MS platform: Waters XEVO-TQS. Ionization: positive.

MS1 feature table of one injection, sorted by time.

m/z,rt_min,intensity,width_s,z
722.109,7.26,6.5e7,8,-
591.056,7.26,6.1e7,8,-
251.964,7.26,4.8e7,8,-
546.048,7.29,8.1e7,8,-
545.984,7.29,7.7e7,8,-
545.920,7.29,7.2e7,8,-
502.255,7.29,6.8e7,8,-
502.383,7.29,6.7e7,10,-
502.063,7.29,6.6e7,8,-
502.575,7.29,6.1e7,10,-
658.472,7.29,4.6e7,16,-
658.536,7.29,4.6e7,96,-
458.397,7.29,4.6e7,10,-
458.269,7.29,4.5e7,10,-
658.280,7.29,4.2e7,16,-
502.767,7.29,4.1e7,10,-
658.024,7.29,3.5e7,22,-
570.121,7.29,3.3e7,10,-
658.664,7.32,4.7e7,96,-
658.408,7.32,4.5e7,16,-
658.088,7.32,4.0e7,22,-
658.152,7.32,3.9e7,18,-
658.344,7.32,3.9e7,20,-
658.216,7.32,3.6e7,18,-
570.441,7.32,3.5e7,8,-
658.920,7.32,3.4e7,20,-
570.377,7.32,3.4e7,8,-
658.984,7.32,3.3e7,20,-
570.313,7.32,3.3e7,10,-
570.185,7.32,3.3e7,12,-
659.176,7.32,3.1e7,18,-
570.505,7.32,3.1e7,10,-
570.569,7.32,2.9e7,8,-
659.112,7.32,2.9e7,20,-
659.240,7.32,2.5e7,18,-
526.200,7.36,3.5e7,8,-
570.249,7.36,3.3e7,10,-
659.048,7.36,3.2e7,20,-
526.392,7.36,3.2e7,8,-
526.328,7.36,3.1e7,8,-
